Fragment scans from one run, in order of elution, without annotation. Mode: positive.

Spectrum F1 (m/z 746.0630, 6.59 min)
125.000: 24, 184.074: 617, 185.078: 87, 252.269: 24, 253.272: 15, 264.268: 181, 265.275: 158, 282.282: 17, 283.284: 18, 311.259: 27, 313.271: 20, 535.526: 69, 546.525: 56, 547.525: 353, 548.533: 16, 549.486: 63, 549.539: 21, 564.531: 51, 565.537: 349, 566.539: 17, 573.480: 17, 583.543: 20, 604.532: 53, 727.589: 1000, 728.576: 14, 734.566: 117, 735.568: 78, 746.058: 33

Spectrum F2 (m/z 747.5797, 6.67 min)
184.075: 53, 185.079: 39, 264.265: 27, 265.274: 69, 311.257: 309, 312.261: 240, 313.273: 490, 314.276: 354, 339.291: 43, 355.072: 57, 356.074: 41, 547.530: 91, 549.491: 265, 549.516: 55, 549.536: 78, 550.490: 881, 551.549: 32, 565.542: 56, 566.525: 40, 567.488: 36, 567.537: 184, 568.497: 327, 589.530: 49, 727.622: 46, 728.583: 46, 729.591: 428, 730.549: 72, 747.581: 1000

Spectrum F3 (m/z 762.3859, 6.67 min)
86.098: 23, 125.000: 53, 184.073: 1000, 185.076: 241, 186.078: 56, 760.137: 15

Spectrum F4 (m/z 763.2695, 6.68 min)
86.098: 21, 125.000: 42, 184.073: 1000, 185.076: 300, 186.078: 138, 760.140: 20

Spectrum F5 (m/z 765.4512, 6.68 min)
86.097: 29, 124.999: 165, 184.072: 1000, 184.093: 82, 185.076: 587, 186.078: 637, 187.080: 319, 188.079: 85, 624.500: 116, 624.513: 103, 760.572: 85, 761.606: 142

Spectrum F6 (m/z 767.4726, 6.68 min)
341.304: 48, 342.307: 40, 625.516: 121, 626.518: 1000

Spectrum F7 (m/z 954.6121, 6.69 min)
184.073: 109, 760.580: 1000, 954.604: 233

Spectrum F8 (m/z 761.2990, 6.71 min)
86.098: 33, 125.000: 71, 166.063: 11, 184.073: 1000, 185.076: 95, 496.338: 17, 758.139: 27, 759.135: 27

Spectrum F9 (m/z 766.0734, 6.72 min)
86.096: 15, 87.105: 12, 91.059: 11, 125.005: 15, 126.005: 11, 131.091: 17, 184.073: 308, 185.077: 119, 186.077: 184, 187.083: 71, 188.080: 12, 341.305: 91, 388.291: 13, 577.505: 58, 580.539: 45, 613.519: 34, 623.496: 24, 624.500: 109, 624.933: 16, 625.516: 1000, 625.577: 21, 667.474: 13, 760.574: 65, 766.067: 254

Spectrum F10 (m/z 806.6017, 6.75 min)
184.073: 304, 605.526: 7, 665.549: 12, 748.578: 74, 760.581: 242, 761.580: 152, 786.577: 10, 786.607: 11, 806.597: 1000

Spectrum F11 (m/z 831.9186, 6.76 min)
184.072: 1000, 185.077: 147, 459.217: 49, 466.357: 59, 467.337: 89, 484.378: 67, 605.563: 45, 632.549: 58, 632.572: 77, 633.619: 81, 634.593: 108, 651.650: 180, 668.631: 47, 669.641: 71, 686.241: 108, 690.629: 48, 741.478: 87, 760.553: 38, 772.523: 140, 772.560: 38, 773.583: 170, 773.627: 145, 786.592: 335, 787.597: 47, 810.594: 986, 811.594: 895, 813.679: 65, 814.475: 39

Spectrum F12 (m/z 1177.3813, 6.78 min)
184.073: 273, 673.513: 55, 733.584: 76, 733.623: 76, 733.651: 57, 748.600: 96, 760.581: 651, 760.620: 97, 761.553: 58, 761.579: 181, 782.563: 164, 783.567: 98, 786.593: 1000, 787.574: 230, 787.604: 174, 788.575: 72, 788.632: 59, 805.065: 60, 808.561: 219, 808.599: 213, 810.591: 80, 834.588: 706, 835.575: 61, 836.595: 81, 1124.304: 337, 1124.327: 71, 1160.363: 96, 1177.372: 205

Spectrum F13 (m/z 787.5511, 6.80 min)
86.097: 16, 125.000: 29, 184.074: 1000, 185.076: 210, 590.550: 19, 752.602: 55, 770.612: 30, 785.070: 63

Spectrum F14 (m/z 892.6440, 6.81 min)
184.073: 100, 707.600: 71, 834.598: 1000, 892.634: 243

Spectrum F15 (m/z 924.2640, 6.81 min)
207.033: 26, 221.085: 54, 223.064: 110, 267.000: 108, 268.979: 19, 281.052: 250, 285.010: 40, 295.104: 22, 297.083: 105, 299.062: 63, 341.019: 306, 355.071: 836, 359.029: 78, 371.102: 1000, 415.037: 69, 429.089: 905, 445.121: 680, 463.131: 21, 503.108: 172, 519.139: 149, 577.124: 49, 593.155: 30, 651.142: 68, 667.171: 31, 873.199: 35, 889.231: 484, 921.300: 22, 924.266: 879

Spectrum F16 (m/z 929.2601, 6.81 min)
281.051: 18, 283.048: 21, 341.018: 19, 342.019: 18, 343.016: 30, 344.016: 19, 355.070: 53, 356.070: 65, 357.069: 102, 358.068: 72, 359.066: 35, 371.101: 46, 372.101: 58, 373.100: 97, 374.100: 64, 375.098: 31, 429.091: 27, 430.088: 37, 431.087: 66, 432.086: 66, 433.085: 33, 445.120: 17, 446.122: 25, 447.117: 53, 448.118: 45, 449.116: 25, 894.226: 143, 929.257: 1000

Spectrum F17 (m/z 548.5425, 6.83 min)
56.052: 10, 81.068: 12, 195.119: 59, 252.266: 112, 264.267: 891, 264.293: 11, 282.277: 156, 305.133: 49, 306.143: 26, 530.521: 23, 530.535: 91, 548.539: 1000

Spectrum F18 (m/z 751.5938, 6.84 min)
119.085: 26, 184.072: 24, 203.178: 53, 204.180: 24, 269.224: 43, 292.300: 51, 293.302: 36, 305.284: 26, 361.272: 938, 362.276: 1000, 364.257: 35, 365.263: 23, 387.288: 65, 388.292: 81, 390.275: 624, 391.278: 546, 464.312: 30, 465.314: 26, 484.279: 87, 485.283: 94, 592.513: 25, 609.525: 71, 610.523: 796, 733.533: 98, 749.121: 33

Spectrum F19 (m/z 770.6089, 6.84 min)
184.073: 102, 221.080: 11, 250.252: 23, 262.251: 143, 264.269: 16, 280.264: 18, 328.319: 19, 355.070: 59, 560.536: 55, 572.538: 277, 574.546: 16, 574.566: 17, 577.119: 19, 587.494: 10, 590.544: 406, 608.562: 31, 627.536: 25, 628.528: 23, 628.552: 13, 629.539: 242, 711.487: 27, 750.188: 9, 752.596: 832, 770.600: 1000

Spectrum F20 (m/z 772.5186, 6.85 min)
184.071: 270, 185.076: 47, 262.250: 84, 263.255: 83, 313.274: 242, 337.268: 131, 339.285: 188, 355.069: 140, 356.062: 87, 357.067: 159, 415.035: 70, 562.539: 55, 573.531: 62, 574.528: 92, 574.546: 117, 575.499: 350, 591.546: 119, 592.551: 173, 593.505: 115, 603.535: 468, 610.559: 152, 631.491: 104, 631.517: 87, 729.470: 109, 729.490: 100, 754.596: 457, 754.629: 198, 772.517: 1000

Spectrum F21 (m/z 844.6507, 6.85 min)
184.072: 122, 786.596: 1000, 844.649: 153

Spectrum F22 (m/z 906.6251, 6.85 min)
184.071: 468, 382.173: 120, 603.512: 101, 628.597: 206, 629.539: 52, 646.619: 209, 664.632: 53, 786.585: 144, 786.602: 1000, 808.670: 759, 826.670: 413, 846.467: 299, 846.496: 299, 848.603: 90, 889.455: 61, 906.632: 557

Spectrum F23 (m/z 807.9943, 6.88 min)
86.097: 11, 109.107: 14, 124.999: 11, 184.073: 480, 185.076: 62, 267.267: 22, 341.307: 43, 354.280: 31, 385.277: 13, 421.280: 13, 605.551: 15, 649.454: 23, 651.249: 34, 651.529: 424, 652.533: 370, 653.186: 10, 747.163: 11, 748.585: 69, 749.501: 17, 749.584: 1000, 749.646: 15, 760.589: 23, 786.602: 270, 787.606: 285, 788.628: 29, 790.613: 11, 792.546: 11, 804.987: 14

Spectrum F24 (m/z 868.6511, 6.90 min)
184.073: 123, 683.594: 167, 727.565: 11, 810.597: 1000, 868.638: 253

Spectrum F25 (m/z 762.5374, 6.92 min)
184.073: 177, 207.031: 76, 223.063: 295, 224.064: 99, 225.061: 86, 266.998: 182, 268.996: 124, 281.051: 427, 282.052: 181, 283.047: 247, 297.083: 145, 299.068: 187, 341.016: 136, 343.015: 126, 355.069: 1000, 356.071: 579, 357.068: 962, 371.101: 966, 372.102: 564, 373.098: 997, 378.276: 280, 385.273: 689, 429.089: 232, 430.088: 174, 431.086: 367, 445.121: 84, 447.115: 187, 621.522: 182

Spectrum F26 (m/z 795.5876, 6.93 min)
184.073: 41, 651.532: 11, 652.535: 142, 653.538: 194, 654.544: 1000

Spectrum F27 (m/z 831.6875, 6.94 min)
184.073: 188, 185.078: 7, 308.308: 7, 467.357: 27, 467.388: 7, 603.500: 6, 603.531: 45, 604.537: 35, 645.577: 19, 646.578: 120, 648.549: 6, 648.582: 14, 651.598: 11, 651.655: 15, 669.611: 6, 669.644: 6, 669.676: 6, 744.543: 34, 772.560: 10, 773.570: 20, 773.598: 9, 774.600: 11, 788.462: 9, 813.647: 6, 813.664: 5, 813.684: 28, 831.686: 1000

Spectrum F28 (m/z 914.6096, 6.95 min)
184.072: 124, 720.587: 1000, 854.469: 10, 914.616: 269

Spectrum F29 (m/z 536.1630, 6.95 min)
73.048: 28, 147.065: 130, 149.044: 76, 207.031: 32, 221.083: 76, 223.063: 40, 225.042: 15, 248.988: 12, 265.018: 54, 266.998: 12, 281.050: 1000, 297.082: 16, 299.060: 200, 324.986: 13, 326.965: 206, 341.017: 140, 344.975: 27, 359.027: 25, 399.003: 12, 415.035: 306, 503.105: 342, 519.136: 251, 536.163: 573

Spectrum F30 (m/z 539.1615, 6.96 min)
147.065: 60, 148.065: 38, 149.061: 33, 221.084: 29, 223.080: 31, 264.268: 32, 281.051: 186, 282.050: 338, 283.048: 351, 284.048: 334, 299.060: 43, 300.061: 65, 301.061: 68, 302.059: 53, 327.961: 34, 328.962: 78, 329.964: 87, 342.018: 29, 343.015: 52, 344.014: 57, 416.035: 44, 417.033: 70, 418.034: 205, 505.101: 28, 506.103: 415, 520.507: 30, 522.134: 326, 539.161: 1000

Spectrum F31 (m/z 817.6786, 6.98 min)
124.999: 15, 184.072: 260, 185.075: 15, 265.248: 11, 603.551: 11, 628.530: 34, 631.559: 143, 632.521: 17, 632.568: 1000, 637.581: 17, 676.518: 47, 676.545: 12, 744.588: 25, 759.630: 616, 761.562: 68, 761.587: 78, 780.641: 13, 787.546: 44, 799.660: 70

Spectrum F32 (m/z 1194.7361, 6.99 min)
289.149: 62, 588.308: 28, 614.325: 34, 713.394: 25, 716.374: 26, 803.398: 29, 887.567: 31, 902.471: 28, 937.101: 62, 993.646: 58, 1050.191: 75, 1087.330: 74, 1087.666: 28, 1120.355: 296, 1120.690: 115, 1123.724: 56, 1139.362: 58, 1139.699: 27, 1173.256: 88, 1173.762: 34, 1177.704: 61, 1178.044: 29, 1183.383: 1000, 1183.714: 388, 1184.053: 54, 1189.058: 92, 1189.391: 24, 1194.737: 44

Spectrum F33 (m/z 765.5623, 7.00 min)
184.074: 116, 185.073: 25, 186.081: 10, 262.252: 26, 341.312: 20, 358.068: 12, 378.277: 47, 379.283: 55, 387.290: 146, 388.289: 149, 389.295: 12, 389.312: 14, 453.315: 10, 510.297: 11, 511.288: 11, 512.314: 11, 603.529: 121, 604.534: 64, 623.506: 18, 624.492: 22, 624.538: 269, 627.530: 90, 627.556: 36, 628.526: 19, 628.548: 14, 744.544: 103, 745.544: 77, 765.557: 1000

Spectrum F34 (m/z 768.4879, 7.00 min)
203.179: 24, 267.268: 13, 269.226: 16, 330.279: 29, 341.304: 179, 361.273: 17, 395.314: 17, 464.312: 10, 482.322: 17, 625.520: 27, 627.530: 1000, 628.584: 13, 628.810: 11, 628.957: 12, 629.171: 35, 709.510: 11, 766.083: 22

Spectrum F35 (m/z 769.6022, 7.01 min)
203.179: 14, 330.279: 14, 331.282: 15, 341.305: 133, 342.309: 118, 626.516: 24, 627.533: 221, 628.534: 1000, 630.176: 11, 710.513: 11, 767.082: 15

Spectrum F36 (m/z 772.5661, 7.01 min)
184.073: 724, 185.076: 177, 186.078: 56, 264.269: 21, 282.281: 22, 328.320: 30, 341.305: 34, 342.309: 50, 343.311: 37, 574.548: 57, 575.556: 39, 592.564: 725, 610.574: 1000, 627.526: 27, 628.537: 123, 629.537: 229, 630.542: 177, 631.546: 654, 737.604: 97, 754.612: 46, 755.615: 72, 770.127: 22

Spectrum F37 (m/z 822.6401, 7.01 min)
184.074: 429, 185.075: 102, 186.077: 46, 262.251: 39, 264.268: 103, 563.067: 26, 612.575: 58, 624.566: 364, 626.577: 50, 642.578: 415, 660.581: 21, 660.601: 25, 679.571: 23, 680.565: 25, 681.575: 314, 764.594: 42, 804.628: 1000, 820.011: 24

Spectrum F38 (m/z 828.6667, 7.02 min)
184.073: 143, 629.539: 16, 768.583: 23, 770.602: 1000

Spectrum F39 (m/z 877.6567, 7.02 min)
184.075: 128, 184.096: 11, 185.077: 32, 576.525: 13, 577.521: 28, 578.517: 51, 797.645: 37, 817.497: 30, 817.554: 15, 818.576: 30, 818.603: 45, 819.605: 1000

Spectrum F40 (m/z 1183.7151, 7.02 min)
289.152: 41, 588.303: 31, 614.340: 34, 768.552: 33, 774.617: 43, 831.539: 44, 880.544: 40, 887.562: 61, 937.107: 31, 937.611: 31, 993.639: 40, 994.161: 48, 1050.192: 39, 1050.683: 33, 1087.334: 34, 1087.672: 84, 1120.334: 61, 1120.363: 64, 1120.694: 322, 1121.016: 119, 1123.721: 54, 1124.216: 40, 1161.644: 41, 1173.244: 109, 1173.771: 38, 1177.707: 53, 1178.036: 143, 1183.716: 1000

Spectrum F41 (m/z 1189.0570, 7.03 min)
289.150: 68, 588.319: 21, 614.330: 37, 627.539: 18, 803.413: 21, 831.030: 24, 887.571: 34, 937.103: 77, 993.651: 44, 1014.562: 24, 1050.185: 70, 1050.681: 29, 1087.336: 65, 1120.357: 308, 1120.693: 105, 1121.028: 21, 1123.721: 79, 1124.205: 20, 1139.373: 50, 1173.256: 87, 1173.759: 41, 1177.371: 30, 1177.706: 102, 1178.043: 37, 1183.038: 21, 1183.382: 1000, 1183.716: 298, 1189.058: 91

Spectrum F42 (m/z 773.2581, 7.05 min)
124.999: 39, 184.073: 1000, 185.077: 203, 186.078: 79, 504.335: 22, 506.346: 24, 574.555: 23, 592.564: 241, 593.571: 31, 610.575: 356, 611.579: 67, 629.544: 82, 630.540: 32, 631.558: 76, 737.612: 33, 755.629: 23, 770.126: 23, 770.606: 67, 773.250: 107

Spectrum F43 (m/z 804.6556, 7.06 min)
184.073: 133, 619.562: 13, 746.601: 1000, 804.652: 131

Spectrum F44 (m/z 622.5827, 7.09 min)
59.061: 350, 453.106: 126, 510.169: 1000, 566.276: 281

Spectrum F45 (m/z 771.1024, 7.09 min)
86.098: 14, 124.999: 33, 184.073: 1000, 504.343: 31, 629.538: 204, 759.628: 19, 760.624: 13, 762.596: 698, 763.605: 26

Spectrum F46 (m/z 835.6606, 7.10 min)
184.073: 461, 207.033: 88, 266.999: 128, 281.050: 296, 282.048: 145, 298.087: 83, 299.065: 88, 325.992: 101, 341.017: 381, 342.019: 189, 355.069: 862, 356.070: 718, 359.019: 171, 360.023: 83, 371.100: 653, 372.100: 471, 373.083: 143, 429.088: 304, 430.083: 261, 445.118: 276, 446.117: 345, 503.101: 116, 633.588: 80, 652.526: 207, 762.590: 331, 776.528: 89, 818.606: 103, 835.665: 1000

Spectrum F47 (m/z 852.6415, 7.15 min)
184.073: 149, 223.060: 13, 268.984: 11, 339.296: 19, 341.015: 22, 355.071: 66, 356.064: 18, 357.068: 24, 364.270: 13, 371.100: 21, 372.100: 13, 373.098: 24, 429.086: 13, 505.087: 12, 659.589: 121, 702.547: 21, 792.486: 30, 792.660: 19, 794.596: 1000, 817.182: 32, 852.634: 284

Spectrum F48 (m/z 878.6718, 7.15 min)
184.074: 98, 264.269: 29, 600.610: 17, 618.614: 27, 780.662: 199, 798.679: 74, 818.488: 17, 820.614: 1000, 878.666: 207

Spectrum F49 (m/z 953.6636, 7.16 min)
184.073: 141, 759.630: 1000, 918.274: 16, 953.660: 177

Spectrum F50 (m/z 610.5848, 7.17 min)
59.063: 222, 252.266: 19, 264.266: 102, 282.283: 14, 311.260: 14, 312.255: 14, 313.264: 8, 338.277: 14, 339.282: 13, 516.500: 18, 534.513: 31, 534.538: 35, 552.540: 8, 574.550: 18, 575.488: 38, 592.562: 29, 593.510: 21, 610.584: 1000

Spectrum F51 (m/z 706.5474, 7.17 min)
57.073: 9, 184.076: 16, 266.285: 9, 269.294: 18, 312.258: 19, 314.272: 35, 315.274: 27, 339.286: 34, 340.291: 94, 341.295: 109, 342.299: 88, 343.292: 11, 343.307: 21, 361.270: 12, 364.260: 33, 365.265: 42, 366.266: 43, 367.265: 32, 391.278: 9, 392.282: 17, 393.295: 12, 563.532: 56, 564.540: 66, 565.542: 338, 671.485: 24, 671.502: 8, 688.539: 21, 706.548: 1000

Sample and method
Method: positive ion mode
Run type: pooled QC
Dataset: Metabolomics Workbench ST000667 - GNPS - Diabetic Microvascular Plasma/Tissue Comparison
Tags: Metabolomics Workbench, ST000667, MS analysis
